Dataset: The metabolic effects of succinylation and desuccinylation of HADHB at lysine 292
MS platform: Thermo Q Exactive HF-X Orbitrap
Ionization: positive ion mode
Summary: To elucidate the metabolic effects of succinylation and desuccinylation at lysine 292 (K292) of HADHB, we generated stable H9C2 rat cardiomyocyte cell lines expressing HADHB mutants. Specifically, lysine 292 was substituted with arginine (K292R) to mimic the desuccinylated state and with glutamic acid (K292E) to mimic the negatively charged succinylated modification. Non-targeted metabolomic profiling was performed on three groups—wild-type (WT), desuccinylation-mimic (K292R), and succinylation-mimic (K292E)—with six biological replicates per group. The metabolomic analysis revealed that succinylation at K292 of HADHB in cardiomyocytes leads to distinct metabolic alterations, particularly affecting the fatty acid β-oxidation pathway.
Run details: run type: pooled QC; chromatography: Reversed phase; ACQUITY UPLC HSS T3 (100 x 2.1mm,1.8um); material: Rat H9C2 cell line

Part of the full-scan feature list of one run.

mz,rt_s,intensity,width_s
307.5102,535,2.4e6,11
519.1417,536,1.1e6,6
141.0911,536,7.5e5,7
110.0347,536,1.4e6,5
84.0642,537,6.8e6,23
549.9661,537,1.8e6,22
96.0449,537,1.1e6,7
188.0490,538,1.7e6,25
199.9752,539,1.9e6,22
163.1410,539,9.2e5,5
146.0194,540,6.4e6,35
364.4796,540,4.0e6,24
734.5599,540,1.7e6,7
110.0058,540,1.5e6,12
277.9706,540,1.4e6,22
241.0018,540,9.9e5,16
233.9599,540,9.5e5,30
208.0695,541,1.7e6,29
153.0770,541,1.2e6,5
112.0227,541,9.7e5,7
213.9826,542,8.3e6,27
138.4953,542,6.2e6,22
102.1155,542,2.8e6,19
93.6022,542,1.2e6,8
171.9927,542,1.1e6,21
93.1409,542,8.0e5,6
167.9817,542,8.0e5,10
238.0273,542,6.8e6,30
110.0285,542,4.6e6,19
150.0563,542,3.6e6,20
137.0373,542,1.1e6,9
127.0340,542,8.5e5,4
100.0398,542,8.1e5,3
169.9773,543,7.4e6,40
99.0103,543,1.7e6,7
194.0217,543,1.6e6,23
126.5349,543,1.4e6,10
232.9611,543,1.4e6,25
251.0470,543,1.1e6,5
370.9623,544,2.9e6,23
235.9590,544,1.4e6,22
107.5176,544,1.2e6,22
85.0891,544,1.2e6,7
109.0452,544,1.2e6,42
270.9332,544,1.1e6,13
163.1241,544,9.3e5,20
140.0692,544,8.4e5,7
90.0090,545,5.2e6,15
119.5231,545,2.8e6,25
218.9846,545,2.6e6,38
181.9781,545,2.6e6,40
440.0867,545,9.8e5,13
245.0772,545,9.4e5,11
88.5095,546,7.5e6,21
97.5147,546,6.7e6,33
116.5243,546,5.2e6,34
77.9992,546,2.7e6,25
137.9878,546,1.4e6,43
252.9669,546,1.4e6,21
238.9525,546,9.6e5,13
296.9257,547,5.0e6,25
145.0350,547,4.9e6,32
167.9982,547,4.5e6,37
137.5297,547,3.2e6,31
215.9811,547,3.0e6,31
174.9532,547,2.7e6,31
332.9338,547,2.1e6,22
202.0158,547,2.0e6,25
247.9650,547,1.4e6,26
186.1180,547,1.1e6,17
111.5371,547,9.4e5,17
98.9807,547,8.2e5,43
105.0702,547,8.2e5,5
90.0090,548,6.5e6,13
99.0144,548,6.2e6,31
119.0253,548,2.0e6,23
357.9317,548,1.1e6,10
334.8820,548,1.1e6,9
129.9923,548,1.0e6,26
80.0500,548,9.3e6,37
111.5225,548,5.0e6,42
105.5202,548,4.1e6,29
114.5255,548,4.0e6,19
202.9947,548,8.4e5,11
684.1977,549,1.2e6,53
228.1955,549,1.1e6,12
96.9222,549,9.7e5,16
115.0699,549,9.2e5,36
123.0501,549,7.8e5,12
329.9348,550,2.1e6,25
142.0262,550,1.0e6,9
153.0770,550,8.7e5,7
215.0111,550,8.1e6,33
110.0291,550,4.9e6,21
110.0353,550,1.4e6,18
140.5226,550,1.1e6,5
108.0153,550,1.0e6,18
308.0905,550,8.6e5,7
385.3463,550,8.2e5,7
125.5297,551,2.2e6,34
132.0354,551,1.2e6,9
81.0534,551,7.2e5,38
185.0499,552,1.7e6,29
294.9773,552,1.7e6,24
129.5429,552,9.4e5,9
160.9838,552,8.4e5,36
161.0964,553,1.1e6,7
97.5340,554,8.0e5,17
227.0599,555,2.9e6,34
143.0398,555,2.2e6,27
115.5220,555,2.1e6,20
187.0165,555,1.9e6,32
109.0180,555,8.4e5,12
186.1182,555,7.5e5,7
168.0657,555,7.4e5,7
521.1347,556,7.5e5,7
168.9822,556,7.2e5,21
85.0765,557,2.2e6,5
378.9580,557,1.4e6,10
239.0114,557,8.7e5,21
99.0557,557,8.3e5,7
174.9803,557,8.0e5,6
96.9615,557,8.0e5,29
149.0160,557,7.9e5,7
140.5226,557,9.0e5,31
110.0370,557,8.7e5,8
86.0605,558,3.5e6,49
401.3416,558,9.8e5,15
353.3091,558,7.9e5,27
110.0297,559,3.2e6,5
83.0634,559,1.3e6,5
142.0262,559,8.2e5,17
148.0969,559,7.8e5,27
106.5393,560,1.1e6,26
84.0448,560,7.5e6,16
165.9942,560,2.8e6,28
197.0174,560,1.5e6,8
126.0218,560,1.3e6,27
207.9939,561,7.2e5,8
186.0240,562,7.5e5,18
140.0692,562,7.2e5,17
156.1385,563,7.6e5,15
163.0470,563,7.3e5,24
127.0339,564,1.0e6,28
191.9623,564,7.6e5,7
85.0765,565,2.4e6,8
195.0874,566,7.9e5,13
75.0575,566,7.8e5,16
274.2743,567,7.5e5,36
141.0142,568,9.9e5,20
172.1696,569,7.6e5,24
223.0962,570,7.7e5,5
170.0812,570,7.1e5,6
152.0706,571,7.4e5,9
111.5412,572,9.5e5,11
197.0171,575,1.0e6,14
197.0222,575,1.4e6,23
202.9696,578,7.3e5,19
97.5342,579,8.5e5,7
186.1184,579,8.4e5,20
111.0559,584,7.3e5,10
356.0711,586,8.3e5,21
80.0500,587,8.8e6,24
155.9678,587,8.4e5,8
503.1046,587,7.5e5,11
163.1257,587,7.4e5,13
124.0971,589,7.1e5,26
85.0765,593,5.0e6,3
101.0714,593,3.0e6,4
75.0567,593,1.1e6,5
80.0500,596,9.3e6,3
